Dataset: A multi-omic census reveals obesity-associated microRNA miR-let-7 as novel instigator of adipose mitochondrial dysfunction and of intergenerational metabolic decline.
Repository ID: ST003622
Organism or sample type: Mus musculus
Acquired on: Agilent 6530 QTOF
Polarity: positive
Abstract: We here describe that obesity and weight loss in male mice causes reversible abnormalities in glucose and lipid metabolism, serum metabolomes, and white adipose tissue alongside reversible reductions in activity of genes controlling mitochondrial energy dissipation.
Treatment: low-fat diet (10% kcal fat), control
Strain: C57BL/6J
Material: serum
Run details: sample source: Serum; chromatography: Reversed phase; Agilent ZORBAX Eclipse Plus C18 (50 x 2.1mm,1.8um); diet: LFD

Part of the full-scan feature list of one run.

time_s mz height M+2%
85 243.083 1.4e3 -
85 520.980 1.1e3 -
85 328.985 1.0e3 -
85 112.051 9.8e2 -
85 680.987 7.4e2 -
85 212.010 3.6e3 -
85 460.963 3.6e3 -
85 274.092 3.3e3 -
85 423.010 3.0e3 -
85 431.007 2.3e3 -
85 645.017 1.8e3 -
85 623.027 1.7e3 -
85 652.988 1.2e3 -
85 888.979 1.0e3 -
85 68.998 8.5e2 -
85 452.003 8.5e2 -
85 873.004 6.7e2 -
86 158.153 1.9e3 -
86 400.064 1.2e3 -
86 411.034 1.1e3 -
86 459.959 7.2e2 -
86 72.938 6.9e2 -
86 378.081 6.8e2 -
86 193.118 2.9e3 -
86 427.016 1.7e3 -
86 340.064 1.1e3 -
86 335.976 9.8e2 -
86 42.035 9.2e2 -
87 148.096 3.5e3 -
87 428.021 9.6e2 -
87 235.002 9.4e2 -
87 263.003 8.2e2 -
87 127.044 6.9e2 -
87 603.074 6.8e2 -
87 121.139 3.3e3 -
87 126.054 2.8e3 -
87 291.135 1.9e3 -
87 258.982 1.6e3 -
87 158.044 1.4e3 -
87 272.009 1.3e3 -
87 442.003 1.2e3 -
87 262.999 1.2e3 -
87 397.058 1.1e3 -
87 170.080 3.8e3 -
87 341.175 3.2e3 -
87 420.023 1.0e3 -
87 124.092 1.0e3 -
87 259.102 9.8e2 -
87 96.045 9.2e2 -
87 263.073 9.1e2 -
87 206.036 9.0e2 -
87 74.025 8.9e2 -
87 242.985 8.2e2 -
87 89.060 7.3e2 -
87 194.116 7.0e2 -
88 174.034 1.8e3 -
88 511.256 1.4e3 -
88 185.039 9.4e2 -
88 166.086 2.8e3 -
88 88.076 1.0e3 -
89 679.101 1.7e3 -
89 202.036 1.2e3 -
89 319.064 2.4e3 -
89 355.075 2.1e3 -
89 689.061 1.2e3 -
89 298.573 1.2e3 -
89 110.011 1.0e3 -
89 673.091 1.0e3 -
89 161.002 9.9e2 -
89 538.124 8.8e2 -
89 765.044 7.1e2 -
89 733.107 6.9e2 -
89 651.110 3.9e3 26
89 666.078 1.4e3 -
89 197.053 1.3e3 -
89 669.079 1.1e3 -
89 625.137 1.1e3 -
89 326.560 9.3e2 -
89 639.128 7.1e2 -
90 126.066 3.2e3 -
90 241.155 2.5e3 -
90 139.050 1.3e3 -
90 334.542 1.1e3 -
90 179.048 1.0e3 -
90 216.026 8.9e2 -
90 635.422 8.2e2 -
90 177.034 1.3e3 -
90 242.151 9.3e2 -
90 335.050 7.8e2 -
90 233.113 3.2e3 -
90 339.154 3.0e3 -
90 326.059 2.9e3 -
90 199.070 1.9e3 -
91 313.013 1.2e3 -
91 190.080 1.1e3 -
91 148.089 8.8e2 -
91 125.531 6.8e2 -
91 229.975 3.2e3 -
91 260.973 2.5e3 -
91 319.069 2.5e3 -
91 303.056 1.9e3 -
91 283.093 1.4e3 -
91 91.019 1.2e3 -
91 231.049 1.1e3 -
91 426.077 1.1e3 -
91 214.002 1.1e3 -
91 375.997 1.0e3 -
91 190.028 9.2e2 -
91 111.532 8.8e2 -
91 104.068 8.6e2 -
91 306.155 8.0e2 -
91 142.953 7.3e2 -
91 297.040 1.1e3 -
91 427.089 8.2e2 -
91 197.002 8.2e2 -
91 224.994 7.4e2 -
91 231.978 6.9e2 -
92 240.101 2.2e3 -
92 156.069 1.2e3 -
92 334.062 1.2e3 -
92 231.056 9.0e2 -
92 325.035 7.7e2 -
92 80.949 7.4e2 -
92 192.069 3.6e3 -
92 157.013 7.8e2 -
92 110.007 8.7e2 -
92 246.133 6.8e2 -
92 161.004 6.8e2 -
93 144.062 1.7e3 -
93 127.042 8.8e2 -
93 101.074 7.1e2 -
93 174.027 2.2e3 -
93 169.046 2.1e3 -
93 159.021 9.5e2 -
93 122.964 8.1e2 -
93 102.051 8.1e2 -
93 120.067 1.2e3 -
93 130.525 1.1e3 -
93 174.955 1.1e3 -
93 224.131 1.1e3 -
93 215.138 6.9e2 -
94 156.065 2.1e3 -
94 210.986 8.7e2 -
94 265.019 1.2e3 -
94 230.156 1.0e3 -
94 179.994 9.4e2 -
94 142.945 9.9e2 -
94 419.316 7.0e2 -
94 176.031 7.0e2 -
95 388.611 8.9e2 -
95 123.062 7.8e2 -
95 164.087 7.4e2 -
95 184.982 6.9e2 -
95 147.107 1.8e3 -
95 924.015 1.7e3 -
95 307.590 1.4e3 -
95 775.213 1.2e3 -
95 137.045 7.0e2 -
95 128.067 6.7e2 -
95 290.159 1.9e3 -
95 146.073 7.5e2 -
96 243.084 3.3e3 -
96 388.111 2.8e3 -
96 208.154 3.4e3 -
96 136.051 2.1e3 -
96 359.062 1.4e3 -
96 150.983 8.2e2 -
96 185.983 6.7e2 -
96 325.019 2.6e3 -
96 345.002 2.1e3 -
96 283.033 2.0e3 -
96 115.041 1.8e3 -
96 329.030 1.7e3 -
96 379.077 1.6e3 -
96 533.110 1.6e3 -
96 264.055 1.2e3 -
96 331.164 1.1e3 -
96 85.029 9.8e2 -
96 327.015 9.0e2 -
96 116.106 8.3e2 -
97 511.128 2.6e3 -
97 133.051 2.5e3 -
97 162.531 2.2e3 -
97 513.105 2.0e3 -
97 334.973 1.9e3 -
97 329.034 1.7e3 -
97 180.102 1.5e3 -
97 289.044 1.5e3 -
97 543.067 1.2e3 -
97 449.085 9.4e2 -
97 230.156 8.0e2 -
97 184.056 7.1e2 -
97 335.037 6.9e2 -
97 341.001 6.7e2 -
97 97.029 6.7e2 -
97 287.045 1.1e3 -
97 188.037 8.6e2 -
97 186.076 1.1e3 -
97 127.038 1.1e3 -
97 345.134 1.0e3 -
97 366.120 8.9e2 -
97 326.120 8.7e2 -
98 242.064 1.1e3 -
98 238.095 2.1e3 -
98 144.062 1.2e3 -
98 105.056 1.1e3 -
98 202.026 9.2e2 -
99 314.136 1.5e3 -
99 205.032 1.3e3 -
99 151.036 8.4e2 -
99 383.094 1.7e3 -
99 314.132 1.4e3 -
99 378.139 1.1e3 -
99 139.964 8.8e2 -
99 116.976 7.8e2 -
99 205.131 3.3e3 -
99 154.970 9.5e2 -
99 362.134 7.5e2 -
99 185.986 6.8e2 -
100 361.137 3.8e3 -
100 130.525 1.1e3 -
100 167.068 7.1e2 -
100 304.138 1.5e3 -
100 292.120 1.1e3 -
100 322.128 1.6e3 -
100 245.162 1.2e3 -
100 110.011 1.2e3 -
101 162.074 1.4e3 -
101 107.088 9.1e2 -
101 192.123 1.7e3 -
101 271.980 1.6e3 -
101 224.130 1.2e3 -
101 156.071 9.6e2 -
101 81.938 7.8e2 -
101 226.046 2.9e3 -
101 77.039 2.1e3 -
101 515.048 8.1e2 -
101 245.072 7.6e2 -
102 278.125 4.2e3 -
102 107.050 2.7e3 -
102 147.109 2.4e3 -
102 95.050 2.2e3 -
102 233.114 2.1e3 -
102 282.006 2.0e3 -
102 175.118 1.4e3 -
102 160.129 9.9e2 -
102 417.075 9.9e2 -
102 453.051 2.1e3 54
102 224.127 1.4e3 -
102 266.033 1.4e3 -
102 568.185 1.4e3 -
102 296.067 1.2e3 -
102 582.175 1.2e3 -
102 120.060 1.1e3 -
102 598.150 1.1e3 -
102 109.073 1.0e3 -
102 163.063 8.5e2 -
102 185.086 7.3e2 -
102 205.126 1.9e3 -
102 401.101 1.0e3 -
103 112.050 2.0e3 -
103 84.960 9.5e2 -
103 202.028 9.4e2 -
103 308.030 7.6e2 -
103 307.085 1.3e3 -
103 230.157 7.7e2 -
104 353.135 2.9e3 -
104 61.008 1.3e3 -
104 163.059 7.2e2 -
104 215.020 1.3e3 -
104 151.035 1.1e3 -
104 348.164 1.0e3 -
104 130.084 1.0e3 -
104 128.070 7.4e2 -
104 85.030 6.7e2 -
104 158.962 2.3e3 -
104 130.048 1.9e3 -
104 336.118 1.0e3 -
104 188.128 1.0e3 -
104 223.987 1.0e3 -
104 169.042 8.9e2 -
105 81.521 2.2e3 -
105 179.990 1.8e3 -
105 305.097 1.3e3 -
105 174.037 9.7e2 -
105 213.036 6.8e2 -
105 102.013 3.2e3 -
105 228.085 1.6e3 -
105 103.039 1.3e3 -
105 116.976 1.1e3 -
105 122.964 9.5e2 -
105 146.075 8.0e2 -
105 944.996 6.9e2 -
105 130.528 6.9e2 -
105 109.077 6.9e2 -
105 125.987 3.6e3 -
105 208.064 2.2e3 -
105 144.061 1.2e3 -
105 191.052 9.6e2 -
105 151.039 8.2e2 -
106 194.118 2.4e3 -
106 195.993 1.2e3 -
106 210.108 8.3e2 -
106 223.993 7.4e2 -
106 207.984 7.1e2 -
106 89.507 3.1e3 -
106 97.969 1.9e3 -
106 186.074 7.9e2 -
106 327.079 7.2e2 -
106 101.076 6.8e2 -
106 130.008 2.5e3 -
106 221.094 1.7e3 -
106 160.129 1.2e3 -
106 154.968 1.2e3 -
106 959.964 9.1e2 -
106 202.031 9.1e2 -
106 152.028 6.9e2 -
106 419.315 6.8e2 -
107 371.606 7.6e2 -
107 167.013 1.4e3 -
107 174.955 1.1e3 -
107 147.001 1.1e3 -
107 195.995 6.8e2 -
107 90.506 1.1e3 -
108 184.980 8.9e2 -
108 419.309 6.7e2 -
108 156.979 1.9e3 -
108 221.998 1.0e3 -
108 184.984 8.3e2 -
108 536.274 8.1e2 -
108 291.103 7.5e2 -
109 288.075 3.0e3 -
109 176.067 2.1e3 -
109 419.170 1.4e3 -
109 302.048 1.1e3 -
109 142.948 1.1e3 -
109 523.205 8.9e2 -
109 355.087 7.7e2 -
109 276.008 7.6e2 -
109 448.212 7.5e2 -
109 161.001 7.4e2 -
109 304.048 2.7e3 -
109 392.112 2.3e3 -
109 73.029 2.0e3 -
109 435.143 2.0e3 -
109 326.030 1.8e3 -
109 414.094 1.7e3 -
109 353.091 1.6e3 -
109 69.070 1.4e3 -
109 380.053 9.6e2 -
109 428.080 7.6e2 -
109 324.995 7.3e2 -
109 403.192 7.1e2 -
109 243.984 7.0e2 -
109 457.125 6.8e2 -
109 415.091 6.7e2 -
109 119.035 3.1e3 -
109 55.019 2.2e3 -
109 259.031 2.0e3 -
109 408.002 1.2e3 -
109 115.073 9.8e2 -
109 405.183 9.6e2 -
109 212.985 8.7e2 -
109 331.003 8.1e2 -
109 272.102 7.4e2 -
110 174.124 3.9e3 -
110 255.003 3.4e3 -
110 303.008 2.1e3 -
110 289.976 1.7e3 -
110 211.985 1.4e3 -
110 178.973 1.3e3 -
110 436.999 8.0e2 -
110 406.103 7.1e2 -
110 99.509 7.1e2 -
110 141.015 4.0e3 -
110 290.977 8.7e2 -
110 393.035 2.2e3 -
110 214.994 1.6e3 -
110 90.504 1.2e3 -
110 111.017 8.4e2 -
110 419.316 8.1e2 -
110 76.039 7.6e2 -
111 102.023 1.4e3 -
111 263.077 1.1e3 -
111 312.962 9.9e2 -
111 441.085 9.7e2 -
111 144.066 8.9e2 -
111 186.074 8.1e2 -
111 257.002 7.8e2 -
111 172.957 2.9e3 -
111 198.007 2.4e3 -
111 353.018 1.3e3 -
111 72.937 7.8e2 -
111 103.035 1.3e3 -
111 113.032 7.8e2 -
111 133.927 7.3e2 -
112 156.982 1.6e3 -
112 238.979 1.0e3 -
112 230.984 6.9e2 -
112 129.065 2.5e3 -
